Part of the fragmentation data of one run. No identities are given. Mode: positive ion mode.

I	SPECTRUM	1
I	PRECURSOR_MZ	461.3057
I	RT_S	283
97.055 <5>;
149.022 <4>;
191.081 <6>;
217.024 <5>;
227.126 <4>;
238.175 <4>;
245.136 <15>;
245.237 <5>;
251.126 <5>;
253.140 <6>;
271.166 <5>;
321.128 <5>;
402.265 <5>;
423.231 <6>;
441.247 <9>;
443.314 <4>;
459.238 <5>;
461.305 <100>
$$$$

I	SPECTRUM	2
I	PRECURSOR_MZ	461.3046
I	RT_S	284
125.096 <15>;
165.056 <7>;
189.109 <7>;
205.119 <9>;
209.100 <7>;
253.138 <14>;
273.169 <7>;
307.239 <8>;
342.257 <7>;
378.190 <10>;
397.282 <7>;
423.146 <7>;
425.252 <11>;
441.247 <11>;
443.226 <8>;
443.297 <8>;
459.262 <9>;
461.307 <100>
$$$$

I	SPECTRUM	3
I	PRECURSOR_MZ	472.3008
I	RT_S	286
75.044 <9>;
95.084 <8>;
163.041 <8>;
201.168 <8>;
227.126 <17>;
228.141 <8>;
240.183 <8>;
245.138 <12>;
265.102 <12>;
339.263 <8>;
414.305 <8>;
436.263 <8>;
441.225 <8>;
444.275 <8>;
454.252 <11>;
455.264 <8>;
470.357 <9>;
472.303 <100>
$$$$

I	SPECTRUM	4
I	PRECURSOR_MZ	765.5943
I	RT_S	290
169.090 <9>;
197.136 <8>;
250.251 <12>;
251.215 <11>;
271.169 <9>;
277.144 <9>;
280.264 <41>;
281.268 <9>;
298.275 <18>;
305.219 <8>;
316.283 <100>;
317.285 <17>;
339.264 <11>;
363.191 <8>;
414.300 <17>;
507.257 <10>;
705.051 <9>;
765.602 <11>
$$$$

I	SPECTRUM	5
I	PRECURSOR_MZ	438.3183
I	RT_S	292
85.031 <4>;
99.081 <5>;
107.086 <4>;
109.099 <3>;
123.082 <3>;
161.132 <4>;
179.141 <4>;
195.144 <3>;
224.107 <4>;
226.148 <3>;
277.216 <6>;
322.151 <3>;
323.195 <3>;
377.243 <3>;
379.248 <4>;
380.246 <6>;
436.240 <3>;
438.320 <100>
$$$$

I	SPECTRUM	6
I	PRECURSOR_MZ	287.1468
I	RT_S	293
113.060 <100>;
114.057 <8>;
123.113 <5>;
125.134 <6>;
153.127 <5>;
169.118 <6>;
203.071 <5>;
213.128 <5>;
213.177 <6>;
217.201 <6>;
241.233 <12>;
251.196 <10>;
253.196 <6>;
253.215 <5>;
254.146 <8>;
269.159 <6>;
285.124 <6>;
285.289 <15>
$$$$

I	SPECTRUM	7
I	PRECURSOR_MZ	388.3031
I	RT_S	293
85.028 <14>;
123.082 <8>;
145.050 <6>;
183.141 <7>;
191.159 <9>;
201.058 <7>;
224.018 <6>;
229.147 <7>;
252.071 <6>;
268.098 <8>;
291.249 <6>;
310.042 <8>;
311.222 <8>;
355.202 <6>;
373.185 <6>;
386.245 <6>;
386.284 <9>;
388.306 <100>
$$$$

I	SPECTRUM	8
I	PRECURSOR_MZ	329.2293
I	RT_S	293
97.056 <8>;
98.985 <17>;
101.093 <7>;
107.068 <8>;
107.086 <7>;
115.086 <7>;
171.035 <7>;
174.993 <12>;
181.118 <8>;
187.130 <7>;
251.192 <7>;
252.996 <11>;
270.137 <7>;
275.207 <8>;
294.193 <7>;
312.221 <9>;
327.192 <15>;
329.228 <100>
$$$$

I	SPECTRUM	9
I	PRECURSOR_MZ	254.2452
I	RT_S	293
107.082 <20>;
137.122 <16>;
138.098 <21>;
153.092 <10>;
158.118 <14>;
163.075 <31>;
164.075 <11>;
176.990 <17>;
197.060 <10>;
217.191 <17>;
224.233 <16>;
235.127 <19>;
236.231 <12>;
237.137 <18>;
237.196 <14>;
238.145 <12>;
239.129 <12>;
254.247 <100>
$$$$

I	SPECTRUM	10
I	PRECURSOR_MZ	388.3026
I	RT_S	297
85.030 <10>;
93.073 <9>;
99.055 <6>;
107.086 <6>;
111.115 <7>;
125.128 <5>;
174.143 <5>;
229.138 <9>;
243.208 <6>;
249.065 <6>;
251.009 <6>;
259.132 <6>;
269.179 <7>;
275.059 <6>;
275.115 <6>;
325.202 <6>;
369.317 <6>;
388.305 <100>
$$$$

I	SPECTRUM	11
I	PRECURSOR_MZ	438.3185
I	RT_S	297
85.017 <5>;
91.056 <6>;
95.051 <4>;
107.049 <4>;
139.074 <4>;
158.050 <5>;
161.129 <5>;
179.147 <8>;
185.052 <4>;
230.167 <4>;
245.066 <4>;
277.212 <8>;
281.140 <4>;
288.125 <5>;
375.211 <4>;
379.245 <8>;
409.169 <4>;
438.319 <100>
$$$$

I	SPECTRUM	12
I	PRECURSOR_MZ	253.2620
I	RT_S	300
88.983 <2>;
111.077 <8>;
163.059 <5>;
164.044 <9>;
167.106 <7>;
182.205 <5>;
202.101 <8>;
221.118 <11>;
226.154 <6>;
234.938 <3>;
235.090 <4>;
235.167 <5>;
235.750 <3>;
253.262 <100>
$$$$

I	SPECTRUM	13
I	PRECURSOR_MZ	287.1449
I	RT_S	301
97.067 <10>;
113.059 <100>;
114.065 <14>;
127.109 <8>;
135.040 <8>;
143.066 <7>;
157.105 <10>;
173.062 <15>;
202.056 <8>;
231.143 <8>;
232.049 <9>;
237.165 <9>;
250.203 <11>;
252.136 <10>;
265.148 <8>;
271.178 <8>;
279.142 <8>;
285.130 <9>
$$$$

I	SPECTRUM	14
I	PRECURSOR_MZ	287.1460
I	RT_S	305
95.084 <20>;
109.104 <20>;
113.059 <100>;
114.062 <30>;
141.131 <24>;
151.118 <16>;
171.160 <16>;
185.095 <23>;
196.100 <18>;
225.218 <17>;
241.236 <21>;
243.208 <15>;
251.192 <18>;
253.182 <15>;
253.223 <20>;
263.065 <14>;
266.295 <15>;
285.287 <21>
$$$$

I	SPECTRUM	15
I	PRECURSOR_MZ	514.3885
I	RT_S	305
80.949 <52>;
131.107 <87>;
133.138 <56>;
135.119 <57>;
149.122 <72>;
163.073 <57>;
189.147 <93>;
207.124 <72>;
229.153 <64>;
237.182 <57>;
257.069 <67>;
371.221 <74>;
463.374 <54>;
470.734 <64>;
479.327 <98>;
497.359 <100>;
498.345 <54>;
508.787 <59>
$$$$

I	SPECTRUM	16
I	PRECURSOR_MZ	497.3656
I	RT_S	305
99.045 <15>;
101.095 <17>;
123.047 <18>;
123.078 <15>;
129.093 <15>;
131.106 <100>;
150.086 <15>;
160.105 <16>;
175.138 <14>;
189.147 <18>;
198.051 <16>;
221.095 <17>;
309.212 <16>;
335.205 <17>;
367.263 <15>;
375.099 <18>;
381.090 <33>;
463.327 <17>
$$$$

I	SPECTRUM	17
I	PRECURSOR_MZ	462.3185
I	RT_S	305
86.034 <38>;
109.067 <28>;
113.104 <28>;
159.114 <31>;
163.051 <39>;
199.115 <31>;
205.120 <36>;
207.003 <31>;
226.124 <28>;
230.252 <28>;
233.086 <28>;
263.116 <27>;
276.163 <27>;
279.236 <27>;
381.265 <35>;
403.241 <69>;
412.275 <35>;
462.325 <100>
$$$$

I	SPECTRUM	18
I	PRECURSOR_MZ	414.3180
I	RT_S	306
85.003 <6>;
85.029 <5>;
86.030 <5>;
91.056 <5>;
109.107 <6>;
162.114 <5>;
175.096 <7>;
222.233 <6>;
263.239 <5>;
286.120 <6>;
307.256 <10>;
310.276 <9>;
312.286 <11>;
323.292 <5>;
395.665 <6>;
412.278 <8>;
412.310 <7>;
414.322 <100>
$$$$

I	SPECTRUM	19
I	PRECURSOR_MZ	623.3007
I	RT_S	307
125.097 <17>;
179.116 <13>;
199.101 <16>;
227.126 <19>;
245.150 <12>;
253.147 <12>;
262.158 <12>;
281.153 <13>;
363.101 <13>;
383.244 <21>;
399.187 <15>;
433.226 <12>;
437.208 <14>;
463.242 <12>;
620.275 <12>;
621.326 <24>;
621.416 <33>;
623.306 <100>
$$$$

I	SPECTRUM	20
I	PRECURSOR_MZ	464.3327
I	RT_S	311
135.079 <24>;
135.119 <26>;
166.122 <23>;
172.114 <27>;
174.124 <22>;
209.137 <25>;
216.112 <31>;
218.140 <23>;
228.129 <22>;
233.076 <28>;
243.177 <27>;
274.144 <22>;
287.043 <24>;
373.230 <27>;
428.335 <27>;
444.275 <27>;
461.305 <23>;
464.333 <100>
$$$$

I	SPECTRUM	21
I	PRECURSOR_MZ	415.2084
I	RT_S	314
85.027 <30>;
119.085 <100>;
119.117 <29>;
120.075 <31>;
135.080 <28>;
147.096 <27>;
200.094 <23>;
205.160 <28>;
227.129 <29>;
245.060 <26>;
281.136 <26>;
352.172 <24>;
370.723 <25>;
400.317 <24>;
407.280 <25>;
413.323 <35>;
413.360 <38>;
415.213 <32>
$$$$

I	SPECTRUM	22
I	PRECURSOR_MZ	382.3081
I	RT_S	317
115.111 <37>;
116.122 <9>;
137.059 <9>;
173.153 <32>;
174.157 <9>;
192.077 <9>;
238.200 <8>;
239.194 <8>;
243.109 <9>;
256.163 <11>;
280.255 <8>;
307.156 <8>;
323.221 <10>;
365.291 <100>;
365.355 <8>;
366.293 <32>;
367.294 <10>;
373.165 <8>
$$$$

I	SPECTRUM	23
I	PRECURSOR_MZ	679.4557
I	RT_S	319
125.094 <1>;
155.070 <1>;
213.122 <1>;
250.152 <1>;
257.156 <2>;
261.217 <1>;
263.225 <1>;
293.135 <1>;
294.173 <2>;
295.284 <2>;
303.107 <2>;
380.157 <1>;
387.237 <1>;
401.258 <1>;
646.477 <1>;
676.511 <1>;
677.393 <1>;
679.459 <100>
$$$$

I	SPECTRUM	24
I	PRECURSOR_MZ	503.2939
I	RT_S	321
83.048 <18>;
201.075 <17>;
212.097 <19>;
214.132 <19>;
253.175 <18>;
259.123 <18>;
262.190 <18>;
265.135 <18>;
267.072 <19>;
275.204 <20>;
315.155 <22>;
319.224 <18>;
353.241 <22>;
358.207 <20>;
425.312 <19>;
486.324 <20>;
501.324 <23>;
503.298 <100>
$$$$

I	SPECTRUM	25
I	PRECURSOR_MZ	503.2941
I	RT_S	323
87.085 <37>;
97.101 <27>;
105.033 <48>;
107.051 <27>;
111.079 <31>;
149.055 <28>;
150.063 <29>;
191.070 <27>;
227.032 <27>;
334.093 <31>;
344.077 <94>;
348.121 <30>;
348.147 <27>;
349.140 <27>;
446.225 <27>;
483.312 <28>;
501.279 <38>;
503.293 <100>
$$$$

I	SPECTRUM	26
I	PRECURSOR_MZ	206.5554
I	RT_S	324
81.031 <5>;
105.034 <100>;
106.058 <22>;
160.995 <18>;
178.195 <4>;
179.000 <18>;
197.013 <26>;
204.054 <16>
$$$$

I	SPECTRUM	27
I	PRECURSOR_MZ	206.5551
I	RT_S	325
105.034 <100>;
106.038 <12>;
160.993 <42>;
178.999 <14>;
180.008 <14>;
188.960 <29>;
195.047 <18>;
197.008 <31>;
203.972 <16>
$$$$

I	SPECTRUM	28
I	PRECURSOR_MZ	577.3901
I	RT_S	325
123.074 <3>;
167.107 <4>;
181.102 <3>;
185.125 <4>;
223.086 <4>;
233.144 <4>;
246.139 <4>;
247.066 <4>;
261.108 <4>;
265.106 <12>;
267.156 <7>;
337.105 <16>;
338.110 <6>;
419.228 <4>;
421.212 <4>;
574.435 <4>;
575.309 <5>;
577.394 <100>
$$$$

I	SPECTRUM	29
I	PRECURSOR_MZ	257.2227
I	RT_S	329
103.040 <17>;
107.084 <26>;
121.119 <16>;
125.101 <16>;
143.108 <17>;
147.120 <29>;
161.131 <21>;
163.074 <14>;
175.132 <16>;
175.150 <15>;
176.156 <15>;
189.110 <15>;
191.106 <15>;
193.096 <14>;
229.062 <18>;
239.123 <20>;
245.094 <16>;
257.223 <100>
$$$$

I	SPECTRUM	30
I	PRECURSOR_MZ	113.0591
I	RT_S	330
97.067 <23>;
113.059 <100>
$$$$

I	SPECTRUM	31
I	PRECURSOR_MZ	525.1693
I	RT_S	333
145.067 <4>;
157.127 <5>;
193.124 <5>;
216.171 <5>;
273.209 <4>;
311.218 <4>;
333.000 <5>;
338.275 <4>;
339.206 <5>;
343.190 <5>;
367.253 <4>;
390.729 <4>;
403.233 <4>;
422.262 <4>;
455.346 <4>;
517.485 <5>;
523.321 <6>;
525.172 <100>
$$$$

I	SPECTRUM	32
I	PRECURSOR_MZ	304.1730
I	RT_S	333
113.010 <10>;
113.034 <12>;
113.060 <100>;
114.058 <10>;
141.157 <7>;
152.106 <8>;
159.099 <11>;
166.089 <10>;
172.102 <9>;
233.154 <13>;
255.087 <9>;
257.235 <9>;
263.126 <9>;
265.915 <12>;
267.225 <10>;
273.051 <8>;
286.997 <9>;
287.142 <10>
$$$$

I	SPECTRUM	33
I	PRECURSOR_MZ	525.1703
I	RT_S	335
95.049 <20>;
97.063 <21>;
99.081 <23>;
115.075 <18>;
135.112 <20>;
157.121 <28>;
187.124 <18>;
213.125 <25>;
231.180 <18>;
235.109 <32>;
245.135 <18>;
260.265 <20>;
267.140 <19>;
289.231 <23>;
447.239 <23>;
509.277 <18>;
523.265 <22>;
525.169 <100>
$$$$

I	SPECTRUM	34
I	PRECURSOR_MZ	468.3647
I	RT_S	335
96.095 <10>;
99.109 <10>;
100.106 <11>;
107.085 <20>;
109.065 <10>;
111.107 <10>;
115.073 <9>;
119.087 <9>;
121.082 <9>;
155.138 <12>;
163.115 <11>;
186.150 <9>;
217.191 <9>;
271.241 <13>;
307.242 <9>;
307.263 <9>;
399.174 <10>;
468.366 <100>
$$$$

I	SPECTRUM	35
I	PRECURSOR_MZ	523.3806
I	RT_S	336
87.079 <8>;
99.080 <43>;
101.093 <16>;
115.077 <17>;
117.090 <12>;
157.121 <100>;
158.126 <14>;
175.103 <12>;
175.132 <12>;
184.072 <43>;
185.076 <12>;
215.162 <15>;
233.173 <18>;
269.207 <12>;
273.207 <11>;
520.343 <11>;
521.335 <11>;
523.377 <18>
$$$$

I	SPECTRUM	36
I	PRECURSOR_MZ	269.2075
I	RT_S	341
99.081 <14>;
113.097 <9>;
137.100 <17>;
141.093 <12>;
151.137 <9>;
154.136 <10>;
167.142 <14>;
179.044 <12>;
182.113 <6>;
223.172 <16>;
233.186 <21>;
238.224 <16>;
251.198 <20>;
252.206 <6>;
259.103 <11>;
267.159 <10>;
269.208 <100>
$$$$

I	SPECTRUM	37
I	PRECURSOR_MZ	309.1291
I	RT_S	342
85.096 <4>;
89.061 <5>;
97.104 <4>;
109.101 <7>;
133.085 <7>;
151.096 <19>;
152.102 <7>;
181.053 <3>;
187.029 <3>;
192.138 <4>;
202.116 <3>;
256.108 <4>;
289.146 <4>;
291.212 <4>;
291.253 <59>;
292.259 <4>;
293.213 <8>;
309.130 <100>
$$$$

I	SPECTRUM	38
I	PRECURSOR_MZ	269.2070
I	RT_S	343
99.075 <15>;
121.117 <10>;
125.099 <27>;
136.123 <9>;
137.094 <9>;
155.104 <10>;
191.173 <7>;
205.174 <6>;
207.147 <10>;
223.187 <13>;
224.218 <11>;
251.200 <32>;
252.197 <13>;
253.176 <9>;
269.208 <100>
$$$$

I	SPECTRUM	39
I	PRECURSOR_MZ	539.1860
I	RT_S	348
100.086 <11>;
115.112 <15>;
117.090 <17>;
137.920 <8>;
149.066 <16>;
151.966 <10>;
157.123 <13>;
173.109 <11>;
175.130 <10>;
233.164 <9>;
263.185 <9>;
325.170 <10>;
361.164 <12>;
523.388 <35>;
536.639 <12>;
537.294 <8>;
537.334 <21>;
539.188 <100>
$$$$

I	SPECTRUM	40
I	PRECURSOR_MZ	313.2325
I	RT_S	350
83.088 <4>;
113.125 <5>;
123.080 <4>;
127.111 <5>;
127.140 <5>;
128.155 <4>;
139.038 <4>;
149.058 <14>;
165.133 <6>;
169.201 <4>;
180.002 <4>;
190.125 <4>;
222.191 <4>;
231.131 <7>;
237.217 <4>;
294.193 <5>;
311.221 <4>;
313.233 <100>
$$$$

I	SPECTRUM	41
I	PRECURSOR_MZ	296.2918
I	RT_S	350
95.082 <8>;
123.120 <16>;
123.142 <12>;
167.146 <10>;
172.052 <10>;
173.077 <8>;
175.108 <12>;
181.134 <9>;
182.129 <13>;
199.025 <9>;
217.191 <12>;
230.185 <8>;
241.135 <9>;
275.108 <17>;
279.189 <10>;
285.107 <10>;
294.330 <10>;
296.293 <100>
$$$$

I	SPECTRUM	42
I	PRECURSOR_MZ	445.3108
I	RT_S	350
89.062 <10>;
95.045 <14>;
109.101 <15>;
139.080 <13>;
159.068 <10>;
174.132 <11>;
243.230 <15>;
265.132 <12>;
267.199 <12>;
268.261 <12>;
269.145 <10>;
290.132 <13>;
295.222 <10>;
318.173 <20>;
349.294 <12>;
366.707 <10>;
443.297 <90>;
445.311 <100>
$$$$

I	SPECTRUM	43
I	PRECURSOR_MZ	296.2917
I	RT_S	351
95.084 <22>;
97.101 <23>;
105.064 <25>;
107.084 <29>;
109.103 <34>;
121.104 <20>;
124.083 <22>;
151.074 <30>;
168.159 <24>;
223.157 <33>;
243.174 <17>;
249.133 <28>;
263.078 <16>;
277.213 <24>;
279.206 <27>;
279.243 <24>;
281.243 <31>;
296.291 <100>
$$$$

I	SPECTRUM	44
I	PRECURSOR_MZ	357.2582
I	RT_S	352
123.111 <13>;
148.059 <11>;
163.051 <12>;
163.077 <21>;
163.110 <10>;
167.140 <9>;
175.148 <10>;
197.049 <16>;
213.128 <11>;
245.013 <10>;
263.149 <12>;
269.247 <33>;
270.242 <9>;
275.194 <10>;
305.236 <10>;
355.162 <17>;
355.285 <11>;
357.263 <100>
$$$$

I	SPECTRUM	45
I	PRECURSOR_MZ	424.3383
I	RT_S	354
85.029 <8>;
85.049 <4>;
91.054 <5>;
95.087 <6>;
109.065 <4>;
119.077 <5>;
148.124 <5>;
153.103 <6>;
160.839 <4>;
201.149 <5>;
207.170 <6>;
245.228 <7>;
283.139 <5>;
283.176 <5>;
283.958 <5>;
403.082 <5>;
422.782 <5>;
424.342 <100>
$$$$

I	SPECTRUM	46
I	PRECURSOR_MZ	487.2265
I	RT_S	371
93.069 <5>;
107.068 <5>;
139.033 <5>;
153.092 <6>;
217.144 <6>;
221.151 <5>;
239.149 <7>;
257.190 <5>;
291.192 <6>;
297.203 <5>;
304.165 <5>;
319.264 <5>;
367.282 <7>;
407.342 <12>;
439.762 <5>;
441.166 <5>;
466.745 <7>;
487.229 <100>
$$$$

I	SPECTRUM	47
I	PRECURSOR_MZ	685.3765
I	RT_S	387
133.089 <3>;
165.092 <3>;
171.118 <3>;
177.108 <7>;
193.121 <4>;
215.142 <3>;
343.263 <3>;
483.378 <4>;
484.315 <4>;
583.441 <8>;
584.443 <5>;
601.476 <4>;
605.424 <100>;
606.341 <3>;
606.426 <31>;
607.426 <14>;
683.292 <3>;
683.433 <5>
$$$$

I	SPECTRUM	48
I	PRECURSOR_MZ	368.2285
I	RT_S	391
89.081 <13>;
157.122 <25>;
173.042 <12>;
174.089 <14>;
203.113 <27>;
204.111 <12>;
213.084 <13>;
232.136 <11>;
233.174 <12>;
247.081 <13>;
250.104 <12>;
268.260 <17>;
281.163 <12>;
289.126 <19>;
307.139 <18>;
339.215 <26>;
349.279 <13>;
368.230 <100>
$$$$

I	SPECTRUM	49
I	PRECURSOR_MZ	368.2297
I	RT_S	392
81.033 <10>;
89.058 <11>;
95.090 <10>;
174.048 <8>;
174.088 <14>;
176.154 <10>;
203.110 <18>;
223.125 <9>;
232.132 <14>;
238.132 <8>;
247.087 <12>;
252.976 <9>;
261.153 <12>;
289.137 <17>;
324.331 <20>;
331.888 <11>;
348.166 <9>;
368.230 <100>
$$$$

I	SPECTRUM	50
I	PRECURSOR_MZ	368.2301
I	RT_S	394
89.062 <32>;
95.086 <26>;
99.089 <25>;
179.148 <28>;
203.110 <52>;
221.139 <28>;
232.089 <26>;
232.133 <56>;
233.131 <21>;
234.129 <21>;
243.025 <26>;
261.155 <30>;
289.127 <27>;
307.158 <26>;
313.156 <26>;
324.320 <45>;
327.080 <27>;
368.234 <100>
$$$$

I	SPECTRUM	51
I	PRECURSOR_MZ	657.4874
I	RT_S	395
99.081 <11>;
115.111 <31>;
117.092 <28>;
173.151 <100>;
174.155 <17>;
191.167 <20>;
231.194 <34>;
234.176 <11>;
239.144 <13>;
249.200 <16>;
313.194 <11>;
449.292 <12>;
561.393 <16>;
597.455 <77>;
597.528 <12>;
598.456 <31>;
599.455 <23>;
641.481 <15>
$$$$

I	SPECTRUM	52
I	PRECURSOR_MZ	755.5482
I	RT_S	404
99.080 <19>;
101.095 <8>;
115.074 <14>;
117.090 <10>;
157.122 <100>;
158.126 <7>;
175.131 <9>;
215.163 <42>;
216.168 <3>;
233.174 <13>;
273.204 <12>;
291.215 <8>;
331.247 <5>;
349.256 <5>;
407.295 <3>;
445.230 <7>;
752.520 <8>;
755.552 <9>
$$$$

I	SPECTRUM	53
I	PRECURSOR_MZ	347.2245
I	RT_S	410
113.056 <9>;
173.074 <11>;
174.095 <10>;
191.064 <12>;
203.113 <31>;
205.107 <12>;
231.079 <12>;
233.123 <14>;
249.089 <9>;
249.113 <10>;
261.145 <10>;
265.115 <12>;
271.117 <10>;
277.209 <10>;
289.136 <17>;
307.141 <15>;
331.284 <9>;
347.225 <100>
$$$$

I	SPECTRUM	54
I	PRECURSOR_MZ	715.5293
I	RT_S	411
115.111 <41>;
116.116 <11>;
117.090 <9>;
173.153 <100>;
174.159 <10>;
175.134 <15>;
191.161 <7>;
231.195 <37>;
233.174 <16>;
249.205 <23>;
289.240 <7>;
307.244 <11>;
347.282 <10>;
349.259 <13>;
407.297 <8>;
655.500 <96>;
656.501 <50>;
657.512 <12>
$$$$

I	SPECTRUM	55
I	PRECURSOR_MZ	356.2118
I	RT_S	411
97.099 <28>;
115.113 <52>;
124.121 <34>;
134.987 <30>;
160.974 <26>;
191.025 <61>;
209.037 <38>;
209.066 <29>;
212.025 <26>;
231.032 <30>;
231.053 <42>;
247.050 <32>;
249.063 <54>;
264.060 <33>;
265.059 <28>;
291.134 <26>;
305.089 <50>;
356.210 <100>
$$$$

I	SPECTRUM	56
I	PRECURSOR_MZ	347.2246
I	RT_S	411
133.014 <7>;
155.043 <7>;
173.051 <9>;
174.086 <16>;
195.053 <7>;
203.114 <10>;
223.083 <7>;
229.073 <12>;
231.088 <27>;
232.135 <9>;
233.143 <13>;
249.098 <7>;
263.236 <7>;
265.133 <7>;
287.128 <7>;
287.158 <7>;
289.132 <15>;
347.226 <100>
$$$$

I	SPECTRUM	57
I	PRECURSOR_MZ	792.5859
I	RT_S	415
101.096 <11>;
115.073 <15>;
115.111 <62>;
117.091 <73>;
159.139 <10>;
173.153 <100>;
174.155 <7>;
175.132 <77>;
231.192 <17>;
232.160 <6>;
233.174 <49>;
234.178 <10>;
291.214 <35>;
292.214 <9>;
347.278 <8>;
349.258 <10>;
407.304 <7>;
523.386 <10>
$$$$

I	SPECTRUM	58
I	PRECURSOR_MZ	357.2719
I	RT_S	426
101.095 <11>;
115.075 <10>;
115.112 <27>;
117.091 <92>;
117.122 <8>;
118.094 <15>;
133.087 <7>;
135.101 <12>;
173.152 <30>;
175.131 <100>;
175.163 <8>;
176.136 <16>;
233.172 <51>;
251.183 <9>;
252.192 <11>;
291.213 <22>;
309.224 <13>;
349.254 <7>
$$$$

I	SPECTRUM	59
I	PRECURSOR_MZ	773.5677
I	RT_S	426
115.111 <51>;
117.091 <19>;
173.122 <9>;
173.153 <100>;
174.157 <15>;
175.129 <12>;
191.162 <15>;
231.194 <63>;
232.200 <8>;
249.203 <21>;
289.236 <19>;
307.244 <10>;
347.275 <11>;
349.257 <11>;
365.291 <11>;
713.538 <96>;
713.651 <9>;
714.540 <47>
$$$$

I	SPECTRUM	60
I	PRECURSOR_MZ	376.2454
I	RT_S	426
173.048 <10>;
174.092 <11>;
191.054 <8>;
196.130 <9>;
203.107 <18>;
229.104 <7>;
232.131 <8>;
234.120 <8>;
249.100 <14>;
254.056 <8>;
261.145 <7>;
287.107 <11>;
289.149 <8>;
307.249 <7>;
319.193 <9>;
347.133 <7>;
348.176 <9>;
376.244 <100>
$$$$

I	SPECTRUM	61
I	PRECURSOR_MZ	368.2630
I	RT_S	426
81.032 <17>;
99.073 <19>;
115.075 <17>;
115.111 <24>;
117.091 <100>;
118.091 <26>;
157.118 <18>;
159.140 <26>;
173.151 <51>;
174.157 <32>;
175.126 <39>;
176.135 <26>;
193.135 <16>;
233.114 <15>;
233.171 <53>;
291.218 <23>;
292.221 <15>;
301.219 <16>
$$$$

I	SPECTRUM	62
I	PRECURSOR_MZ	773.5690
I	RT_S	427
115.111 <36>;
117.089 <15>;
173.153 <100>;
174.152 <10>;
175.132 <18>;
231.193 <67>;
232.199 <14>;
233.177 <12>;
249.202 <23>;
289.235 <15>;
291.214 <16>;
308.248 <8>;
347.274 <8>;
365.290 <11>;
407.298 <9>;
713.540 <81>;
714.542 <29>;
715.544 <14>
$$$$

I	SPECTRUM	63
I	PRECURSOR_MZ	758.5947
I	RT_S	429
99.041 <17>;
117.088 <17>;
117.111 <19>;
184.069 <19>;
187.146 <17>;
215.165 <20>;
225.155 <17>;
299.918 <15>;
307.253 <15>;
386.234 <21>;
402.751 <16>;
405.225 <18>;
479.309 <16>;
607.241 <18>;
625.793 <17>;
755.500 <20>;
756.524 <17>;
758.596 <100>
$$$$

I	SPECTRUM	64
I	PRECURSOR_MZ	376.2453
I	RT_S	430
115.118 <20>;
117.092 <28>;
135.105 <24>;
159.139 <22>;
174.054 <32>;
174.088 <50>;
202.105 <23>;
203.111 <20>;
231.144 <27>;
231.205 <21>;
232.131 <35>;
261.156 <46>;
290.140 <21>;
347.156 <21>;
347.234 <24>;
352.991 <21>;
368.777 <20>;
376.248 <100>
$$$$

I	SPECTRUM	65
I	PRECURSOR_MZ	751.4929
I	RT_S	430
97.065 <12>;
143.066 <11>;
173.154 <12>;
208.059 <13>;
278.106 <9>;
305.083 <12>;
309.103 <13>;
329.158 <10>;
335.194 <11>;
337.108 <9>;
437.294 <10>;
470.190 <12>;
713.218 <12>;
715.320 <10>;
731.394 <10>;
747.569 <13>;
748.266 <10>;
751.496 <100>
$$$$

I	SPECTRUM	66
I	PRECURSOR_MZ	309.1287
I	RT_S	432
137.131 <9>;
237.874 <8>;
246.224 <7>;
259.854 <6>;
267.766 <9>;
293.183 <11>;
309.131 <100>
$$$$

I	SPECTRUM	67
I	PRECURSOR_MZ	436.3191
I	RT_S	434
81.069 <10>;
99.080 <16>;
100.086 <7>;
101.097 <7>;
115.076 <38>;
116.079 <7>;
117.092 <100>;
118.097 <7>;
133.085 <5>;
157.122 <33>;
158.122 <14>;
175.133 <63>;
176.131 <8>;
233.174 <24>;
291.217 <17>;
309.220 <10>;
340.292 <6>;
349.253 <6>
$$$$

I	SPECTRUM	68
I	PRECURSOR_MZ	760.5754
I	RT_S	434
85.115 <12>;
87.045 <11>;
89.060 <20>;
97.102 <11>;
113.133 <11>;
133.089 <22>;
164.989 <11>;
175.094 <11>;
184.070 <13>;
353.223 <13>;
395.316 <11>;
455.286 <12>;
463.236 <11>;
657.493 <11>;
699.482 <15>;
699.524 <25>;
711.412 <11>;
760.580 <100>
$$$$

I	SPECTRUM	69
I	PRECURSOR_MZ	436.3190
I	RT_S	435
87.041 <5>;
99.080 <36>;
101.097 <7>;
115.075 <20>;
116.077 <5>;
117.091 <100>;
118.094 <6>;
133.086 <5>;
157.123 <37>;
158.123 <6>;
175.133 <97>;
176.135 <10>;
233.174 <57>;
234.175 <6>;
239.150 <6>;
291.217 <11>;
350.255 <6>;
367.268 <5>
$$$$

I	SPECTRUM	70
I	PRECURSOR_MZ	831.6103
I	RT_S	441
115.111 <39>;
116.115 <9>;
117.092 <10>;
173.153 <100>;
174.157 <10>;
231.194 <57>;
232.198 <9>;
233.173 <11>;
249.206 <16>;
251.180 <9>;
289.238 <23>;
347.280 <9>;
365.289 <9>;
465.344 <7>;
771.511 <10>;
771.584 <79>;
772.590 <26>;
773.596 <7>
$$$$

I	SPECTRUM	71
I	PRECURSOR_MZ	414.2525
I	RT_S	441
105.068 <47>;
115.112 <59>;
161.009 <86>;
173.151 <48>;
191.017 <47>;
209.030 <45>;
229.031 <41>;
247.065 <47>;
249.053 <100>;
251.041 <52>;
264.072 <50>;
290.096 <42>;
307.106 <70>;
320.120 <42>;
365.148 <50>;
367.150 <42>;
397.442 <42>;
406.180 <44>
$$$$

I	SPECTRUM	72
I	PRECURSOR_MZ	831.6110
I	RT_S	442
101.096 <12>;
115.112 <39>;
117.091 <12>;
173.153 <100>;
175.130 <15>;
191.163 <26>;
231.195 <53>;
233.175 <15>;
249.204 <21>;
250.210 <10>;
289.235 <16>;
291.218 <10>;
349.259 <10>;
365.294 <19>;
423.327 <12>;
771.584 <62>;
772.584 <35>;
773.589 <15>
$$$$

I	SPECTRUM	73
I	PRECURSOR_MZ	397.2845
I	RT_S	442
81.031 <9>;
99.080 <13>;
115.076 <14>;
115.111 <58>;
116.116 <9>;
117.091 <100>;
118.095 <9>;
135.100 <9>;
173.153 <47>;
174.158 <8>;
175.132 <75>;
176.136 <15>;
233.175 <44>;
234.179 <12>;
251.180 <7>;
291.216 <18>;
309.222 <9>;
367.270 <8>
$$$$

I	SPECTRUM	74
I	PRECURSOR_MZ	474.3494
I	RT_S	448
81.031 <12>;
99.080 <51>;
101.096 <12>;
115.075 <28>;
117.091 <86>;
157.122 <100>;
158.125 <12>;
175.132 <51>;
176.133 <5>;
177.116 <5>;
215.163 <24>;
233.173 <35>;
273.205 <5>;
291.215 <15>;
309.228 <5>;
349.257 <6>;
367.270 <5>;
407.300 <5>
$$$$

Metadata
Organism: Homo sapiens
Instrument: maXis
Study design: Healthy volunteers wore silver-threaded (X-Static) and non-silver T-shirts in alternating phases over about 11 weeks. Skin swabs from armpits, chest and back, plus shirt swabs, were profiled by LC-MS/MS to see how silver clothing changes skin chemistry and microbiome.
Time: Week 3
Method: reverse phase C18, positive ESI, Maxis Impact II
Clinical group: healthy
Material: skin swab, armpit
Project: Lululemon clothes study
Keywords: clothes, beauty
